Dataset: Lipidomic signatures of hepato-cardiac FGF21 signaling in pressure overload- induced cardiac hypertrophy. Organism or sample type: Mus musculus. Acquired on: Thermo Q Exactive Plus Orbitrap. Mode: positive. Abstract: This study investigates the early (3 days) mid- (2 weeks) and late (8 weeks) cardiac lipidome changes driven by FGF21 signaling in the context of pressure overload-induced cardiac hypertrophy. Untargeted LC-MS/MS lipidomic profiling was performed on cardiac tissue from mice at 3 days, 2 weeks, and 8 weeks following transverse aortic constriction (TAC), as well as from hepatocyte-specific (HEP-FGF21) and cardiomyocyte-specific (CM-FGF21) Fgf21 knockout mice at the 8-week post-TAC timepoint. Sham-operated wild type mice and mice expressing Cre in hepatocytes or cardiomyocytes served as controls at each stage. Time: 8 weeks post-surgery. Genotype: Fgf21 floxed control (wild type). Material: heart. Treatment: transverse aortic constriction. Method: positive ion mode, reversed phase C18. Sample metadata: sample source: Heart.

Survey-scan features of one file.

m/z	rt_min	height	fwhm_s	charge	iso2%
283.238	3.82	4.1e5	84	-	-
157.097	3.85	4.0e5	37	-	-
249.215	3.85	3.4e5	8	-	-
307.249	3.88	5.0e5	208	-	-
198.197	3.88	3.5e5	15	-	-
313.212	3.91	3.8e5	53	-	-
233.129	3.98	4.3e5	21	-	-
262.203	3.98	4.0e5	17	-	-
321.276	4.01	5.2e5	185	-	-
331.249	4.01	4.6e5	86	-	-
321.254	4.01	4.5e5	19	-	-
186.128	4.04	4.4e5	66	-	-
163.108	4.07	3.4e5	19	-	-
188.165	4.13	3.6e5	13	-	-
238.107	4.16	4.8e5	77	-	-
159.121	4.16	4.2e5	19	-	-
543.384	4.16	3.7e5	8	-	-
617.467	4.16	3.6e5	24	-	-
235.189	4.16	3.6e5	23	-	-
259.165	4.23	4.0e5	27	-	-
285.334	4.23	3.9e5	40	-	-
309.217	4.26	5.2e5	270	-	-
187.108	4.26	4.6e5	54	-	-
193.097	4.26	4.3e5	83	-	-
317.234	4.29	4.2e5	47	-	-
304.202	4.29	4.1e5	15	-	-
228.150	4.32	4.5e5	45	-	-
268.238	4.32	4.5e5	56	-	-
254.150	4.32	4.4e5	79	-	-
242.150	4.32	3.8e5	41	-	-
162.112	4.35	6.2e5	185	-	-
280.221	4.35	4.0e5	21	-	-
236.140	4.38	4.4e5	243	-	-
198.197	4.38	4.1e5	19	-	-
310.224	4.41	4.4e5	34	-	-
272.212	4.44	4.5e5	27	-	-
152.126	4.48	4.7e5	95	-	-
183.157	4.51	4.5e5	189	-	-
193.161	4.51	4.2e5	15	-	-
236.212	4.51	4.2e5	113	-	-
308.197	4.51	4.0e5	34	-	-
185.201	4.54	5.1e5	179	-	-
543.384	4.54	4.2e5	17	-	-
178.086	4.57	4.5e5	23	-	-
320.281	4.57	4.5e5	66	-	-
661.494	4.57	4.2e5	58	-	-
233.129	4.57	3.8e5	19	-	-
617.467	4.57	3.8e5	13	-	-
252.179	4.69	3.6e5	15	-	-
245.176	4.69	3.5e5	23	-	-
198.197	4.69	3.5e5	17	-	-
283.238	4.73	4.3e5	24	-	-
267.229	4.73	4.0e5	30	-	-
152.071	4.73	3.9e5	26	-	-
186.128	4.73	3.6e5	17	-	-
265.210	4.76	4.9e5	49	-	-
293.186	4.76	4.9e5	238	-	-
319.249	4.76	4.6e5	122	-	-
170.137	4.76	4.4e5	70	-	-
228.150	4.76	4.4e5	37	-	-
279.182	4.76	4.2e5	13	-	-
178.108	4.79	5.0e5	11	-	-
162.112	4.82	5.5e5	43	-	-
241.166	4.85	4.3e5	19	-	-
228.134	4.85	3.7e5	9	-	-
1051.724	4.94	5.5e5	8	-	-
162.103	4.98	4.2e5	17	-	-
307.213	5.04	4.6e5	36	-	-
279.182	5.04	4.1e5	11	-	-
275.175	5.08	4.3e5	89	-	-
293.245	5.08	4.1e5	42	-	-
188.165	5.08	3.9e5	15	-	-
230.186	5.11	4.5e5	17	-	-
245.194	5.11	4.5e5	57	-	-
661.493	5.11	3.6e5	11	-	-
321.254	5.13	5.2e5	53	-	-
293.197	5.13	4.7e5	58	-	-
290.186	5.13	4.5e5	32	-	-
280.221	5.13	4.4e5	23	-	-
228.134	5.13	4.2e5	13	-	-
218.154	5.20	4.8e5	150	-	-
880.621	5.20	4.8e5	15	-	-
262.155	5.20	4.2e5	32	-	-
213.168	5.26	5.0e5	323	-	-
269.176	5.26	4.9e5	38	-	-
396.332	5.29	4.7e5	118	-	-
161.116	5.33	4.8e5	109	-	-
162.113	5.36	5.1e5	21	-	-
262.199	5.36	4.4e5	40	-	-
778.538	5.39	5.5e5	9	-	-
178.086	5.39	4.2e5	42	-	-
319.249	5.42	3.9e5	19	-	-
661.494	5.45	4.0e5	9	-	-
222.168	5.48	7.9e5	68	-	-
193.161	5.51	3.7e5	25	-	-
256.191	5.54	4.6e5	191	-	-
340.394	5.54	4.6e5	103	-	-
238.107	5.54	4.4e5	69	-	-
245.194	5.54	4.3e5	12	-	-
642.631	5.54	4.2e5	23	-	-
262.155	5.54	4.1e5	25	-	-
197.184	5.58	3.9e5	38	-	-
224.187	5.58	3.7e5	31	-	-
880.623	5.61	5.8e5	10	-	-
320.245	5.61	4.5e5	56	-	-
792.570	5.64	6.1e5	55	-	-
197.201	5.64	5.0e5	45	-	-
202.180	5.64	4.0e5	15	-	-
282.218	5.64	3.9e5	36	-	-
186.128	5.64	3.9e5	21	-	-
816.591	5.67	7.5e5	13	-	-
255.182	5.67	4.9e5	47	-	-
294.181	5.67	4.6e5	13	-	-
212.148	5.67	4.2e5	13	-	-
321.276	5.67	4.2e5	51	-	-
152.126	5.67	3.6e5	21	-	-
162.112	5.70	4.9e5	9	-	-
275.187	5.70	4.4e5	21	-	-
304.202	5.70	4.0e5	13	-	-
243.186	5.73	4.8e5	34	-	-
208.153	5.73	4.4e5	9	-	-
223.155	5.73	4.0e5	19	-	-
820.585	5.79	5.7e5	10	-	-
864.624	5.86	7.9e5	15	-	-
1058.729	5.86	7.3e5	10	-	-
1033.733	5.89	6.1e5	13	-	-
218.154	5.89	5.7e5	69	-	-
1027.724	5.93	7.6e5	15	-	-
281.222	5.93	4.9e5	19	-	-
190.142	5.93	3.6e5	12	-	-
778.576	5.99	8.1e5	9	-	-
245.194	5.99	4.4e5	35	-	-
212.148	6.02	4.0e5	17	-	-
854.568	6.05	8.8e5	7	-	-
170.165	6.05	5.3e5	15	-	-
253.227	6.05	5.2e5	15	-	-
276.171	6.05	4.6e5	15	-	-
197.201	6.05	4.5e5	19	-	-
187.123	6.05	4.4e5	25	-	-
285.237	6.05	4.4e5	17	-	-
661.494	6.05	4.2e5	17	-	-
705.520	6.05	4.1e5	17	-	-
289.202	6.08	4.8e5	35	-	-
269.176	6.08	4.7e5	38	-	-
180.113	6.08	4.1e5	31	-	-
322.212	6.08	4.1e5	17	-	-
294.181	6.08	4.0e5	15	-	-
160.076	6.12	6.2e5	19	-	-
230.150	6.12	5.6e5	33	-	-
255.182	6.12	4.4e5	14	-	-
309.217	6.12	4.4e5	13	-	-
283.202	6.12	3.9e5	12	-	-
800.725	6.15	8.8e5	35	1	-
244.202	6.15	5.2e5	31	-	-
253.222	6.15	5.0e5	50	-	-
309.228	6.15	4.9e5	19	-	-
157.170	6.15	4.8e5	35	-	-
202.180	6.15	4.7e5	25	-	-
225.123	6.18	4.5e5	29	-	-
911.577	6.21	8.1e5	10	-	-
686.628	6.25	5.9e5	10	-	-
804.553	6.34	5.5e5	12	-	-
261.242	6.34	4.2e5	25	-	-
279.237	6.37	4.5e5	23	-	-
685.625	6.41	8.7e5	64	-	-
253.227	6.41	5.7e5	41	-	-
152.143	6.41	4.2e5	14	-	-
189.102	6.41	3.8e5	12	-	-
241.166	6.41	3.1e5	12	-	-
702.624	6.44	4.2e5	52	-	-
235.189	6.44	3.4e5	20	-	-
924.649	6.47	4.6e5	18	-	-
836.608	6.54	6.6e5	20	-	-
816.622	6.60	5.1e5	8	-	-
162.112	6.60	4.3e5	27	-	-
979.723	6.60	4.2e5	10	-	-
985.734	6.60	4.0e5	8	-	-
208.153	6.63	3.8e5	15	-	-
253.210	6.67	4.2e5	19	-	-
170.137	6.67	3.7e5	21	-	-
322.212	6.73	4.2e5	33	-	-
302.223	6.76	4.3e5	13	-	-
197.201	6.80	3.8e5	27	-	-
289.202	6.83	5.6e5	55	-	-
170.165	6.83	5.5e5	114	-	-
250.155	6.83	4.6e5	23	-	-
162.091	6.86	5.7e5	65	-	-
183.121	6.86	5.4e5	112	-	-
179.137	6.86	5.2e5	19	-	-
261.242	6.86	4.4e5	15	-	-
320.244	6.86	4.1e5	19	-	-
282.217	6.86	3.9e5	19	-	-
788.522	6.89	7.9e5	7	-	-
209.176	6.89	4.4e5	11	-	-
291.254	6.89	4.4e5	31	-	-
185.201	6.89	4.0e5	19	-	-
625.520	6.92	6.1e5	9	-	-
292.238	6.95	6.9e5	61	-	-
176.071	6.98	5.4e5	94	-	-
157.170	6.98	4.7e5	57	-	-
253.239	6.98	4.6e5	67	-	-
162.112	7.02	4.5e5	27	-	-
180.113	7.05	5.6e5	98	-	-
293.197	7.05	5.0e5	38	-	-
245.194	7.05	4.8e5	34	-	-
692.560	7.08	8.2e5	11	-	-
817.723	7.08	5.1e5	11	-	-
294.265	7.11	6.3e5	71	-	-
255.181	7.11	5.7e5	43	-	-
193.145	7.11	4.9e5	49	-	-
307.213	7.11	4.6e5	23	-	-
201.139	7.14	6.5e5	65	-	-
213.168	7.14	4.6e5	63	-	-
296.233	7.17	6.6e5	32	-	-
276.171	7.17	5.9e5	75	-	-
173.108	7.17	5.6e5	60	-	-
220.133	7.17	5.2e5	79	-	-
225.123	7.17	5.1e5	98	-	-
252.182	7.17	4.2e5	29	-	-
279.170	7.24	5.9e5	65	-	-
302.223	7.24	4.7e5	32	-	-
319.249	7.24	4.4e5	26	-	-
256.191	7.24	4.3e5	21	-	-
309.228	7.27	5.6e5	69	-	-
279.237	7.27	5.2e5	72	-	-
309.217	7.27	4.8e5	30	-	-
293.245	7.27	4.8e5	30	-	-
266.139	7.30	5.8e5	67	-	-
718.576	7.30	5.6e5	21	-	-
261.215	7.30	5.4e5	114	-	-
617.467	7.30	4.6e5	34	-	-
303.254	7.33	5.7e5	63	-	-
283.201	7.33	4.7e5	28	-	-
321.254	7.33	4.4e5	33	-	-
262.200	7.33	4.2e5	35	-	-
814.560	7.37	8.5e5	17	-	-
200.140	7.37	8.0e5	49	-	-
280.165	7.37	5.5e5	42	-	-
250.155	7.37	5.4e5	25	-	-
271.165	7.37	5.3e5	63	-	-
300.207	7.37	5.3e5	71	-	-
294.181	7.37	5.0e5	23	-	-
213.123	7.37	4.7e5	32	-	-
253.239	7.37	4.7e5	27	-	-
291.207	7.37	4.7e5	65	-	-
242.206	7.40	5.3e5	94	-	-
290.186	7.40	5.0e5	17	-	-
161.116	7.40	4.8e5	27	-	-
317.234	7.40	4.6e5	26	-	-
291.254	7.43	4.6e5	13	-	-
197.201	7.43	4.3e5	29	-	-
191.140	7.46	9.1e5	63	-	-
275.212	7.46	5.9e5	65	-	-
283.213	7.46	5.5e5	59	-	-
237.123	7.46	5.3e5	99	-	-
244.202	7.46	5.1e5	25	-	-
200.184	7.46	4.4e5	21	-	-
230.150	7.49	7.1e5	55	-	-
185.201	7.49	5.8e5	34	-	-
320.233	7.49	5.7e5	67	-	-
155.154	7.49	5.6e5	56	-	-
314.223	7.49	5.6e5	75	-	-
209.176	7.49	5.1e5	29	-	-
163.087	7.52	4.6e5	29	-	-
792.570	7.55	4.7e5	15	-	-
396.332	7.58	4.2e5	33	-	-
1061.766	7.65	5.5e5	14	-	-
364.261	7.65	4.0e5	10	-	-
860.597	7.71	8.2e5	10	-	-
1086.761	7.75	5.6e5	14	-	-
1055.755	7.75	5.0e5	12	-	-
817.725	7.75	4.3e5	14	-	-
702.624	7.75	4.1e5	12	-	-
173.108	7.81	4.6e5	41	-	-
291.254	7.81	4.1e5	15	-	-
208.153	7.81	4.0e5	19	-	-
190.159	7.85	7.0e5	12	-	-
220.153	7.85	5.0e5	66	-	-
261.242	7.85	4.9e5	47	-	-
186.124	7.85	4.6e5	16	-	-
152.144	7.85	4.5e5	21	-	-
320.245	7.85	4.3e5	10	-	-
806.607	7.88	7.7e5	8	-	-
222.168	7.88	7.2e5	31	-	-
228.179	7.88	5.6e5	29	-	-
279.170	7.88	5.2e5	29	-	-
320.233	7.88	4.9e5	23	-	-
162.112	7.88	4.9e5	19	-	-
266.139	7.88	4.3e5	23	-	-
705.520	7.88	4.1e5	25	-	-
200.184	7.88	4.1e5	15	-	-
682.541	7.91	8.5e5	8	-	-
177.124	7.95	8.7e5	35	-	-
271.202	7.95	5.8e5	21	-	-
238.144	7.95	5.3e5	29	-	-
295.213	7.95	4.6e5	31	-	-
187.123	7.95	4.2e5	29	-	-
193.145	7.95	4.0e5	23	-	-
249.179	7.98	4.7e5	25	-	-
275.212	7.98	4.6e5	21	-	-
209.176	7.98	4.5e5	21	-	-
822.601	8.01	7.2e5	13	-	-
840.577	8.01	5.0e5	11	-	-
162.091	8.01	5.0e5	83	-	-
243.186	8.04	4.9e5	27	-	-
1012.744	8.04	4.2e5	12	-	-
302.223	8.04	3.8e5	21	-	-
238.107	8.04	3.7e5	19	-	-
981.740	8.07	6.3e5	11	-	-
276.171	8.07	3.9e5	12	-	-
818.640	8.10	4.9e5	13	-	-
987.750	8.13	5.5e5	11	-	-
706.577	8.13	4.9e5	12	-	-
255.181	8.13	3.5e5	12	-	-
283.213	8.17	4.5e5	8	-	-
814.535	8.20	8.4e5	23	1	-
982.702	8.20	5.1e5	10	-	-
817.721	8.20	4.8e5	20	-	-
685.625	8.20	4.6e5	18	-	-
806.608	8.20	4.2e5	8	-	-
245.176	8.20	3.0e5	8	-	-
759.576	8.23	7.8e5	29	-	-
354.279	8.23	7.3e5	8	-	-
920.685	8.23	4.2e5	10	-	-
868.654	8.27	6.0e5	12	-	-
778.577	8.27	5.3e5	8	-	-
200.140	8.27	4.9e5	39	-	-
200.373	8.27	3.6e5	8	-	-
979.713	8.30	4.1e5	10	-	-
262.200	8.36	3.5e5	10	-	-
809.656	8.40	7.3e5	8	-	-
276.171	8.40	4.7e5	19	-	-
302.223	8.40	4.7e5	16	-	-
738.545	8.43	8.7e5	8	-	-
832.584	8.43	7.4e5	19	-	-
862.633	8.43	6.4e5	12	-	-
269.176	8.43	5.5e5	94	-	-
791.565	8.43	5.5e5	10	-	-
256.191	8.43	5.1e5	40	-	-
162.111	8.43	4.4e5	27	-	-
152.126	8.43	4.4e5	31	-	-
225.123	8.43	4.2e5	19	-	-
243.190	8.46	5.0e5	49	-	-
275.175	8.46	4.2e5	12	-	-
290.186	8.46	4.1e5	12	-	-
880.623	8.46	3.9e5	19	-	-
162.112	8.49	5.3e5	36	-	-
183.157	8.49	4.4e5	15	-	-
304.238	8.49	4.4e5	12	-	-
320.245	8.49	4.0e5	21	-	-
253.210	8.49	3.9e5	25	-	-
283.202	8.49	3.9e5	15	-	-
294.181	8.53	3.9e5	10	-	-
1007.755	8.59	5.2e5	9	-	-
154.142	8.59	5.1e5	112	-	-
200.184	8.59	4.2e5	19	-	-
749.590	8.62	5.6e5	9	-	-
1038.760	8.62	4.8e5	11	-	-
1013.765	8.65	6.1e5	9	-	-
780.556	8.65	4.7e5	7	-	-
680.481	8.75	7.8e5	8	-	-
250.155	8.75	5.8e5	58	-	-
183.121	8.75	5.3e5	33	-	-
202.180	8.75	4.4e5	27	-	-
281.222	8.75	4.4e5	37	-	-
222.168	8.78	7.3e5	19	-	-
300.207	8.78	5.4e5	38	-	-
159.092	8.85	5.9e5	53	-	-
782.569	8.85	5.2e5	11	-	-
243.186	8.85	4.7e5	52	-	-
208.153	8.85	4.6e5	29	-	-
341.305	8.87	7.8e5	7	-	-
702.624	8.87	5.3e5	11	-	-
638.609	8.91	7.3e5	65	-	-
208.170	8.91	5.8e5	59	-	-
225.123	8.91	4.8e5	15	-	-
800.725	8.91	4.5e5	15	-	-
152.126	8.91	4.3e5	19	-	-
241.166	8.91	4.3e5	21	-	-
261.215	8.94	5.4e5	51	-	-
293.197	8.94	5.1e5	25	-	-
213.124	8.97	4.8e5	17	-	-
322.212	8.97	4.5e5	79	-	-
290.186	8.97	4.4e5	19	-	-
194.137	9.00	5.9e5	111	-	-
253.239	9.00	5.2e5	51	-	-
197.201	9.00	4.7e5	46	-	-
187.123	9.00	4.5e5	15	-	-
293.186	9.00	4.2e5	17	-	-
190.159	9.03	7.1e5	108	-	-
163.087	9.03	4.6e5	17	-	-
281.222	9.07	4.7e5	11	-	-
180.113	9.10	5.8e5	278	-	-
262.155	9.10	4.4e5	25	-	-
796.623	9.13	6.5e5	11	-	-
285.334	9.13	6.1e5	106	-	-
162.112	9.13	6.1e5	11	-	-
309.217	9.13	5.2e5	13	-	-
218.154	9.13	5.0e5	84	-	-
307.249	9.13	4.9e5	11	-	-
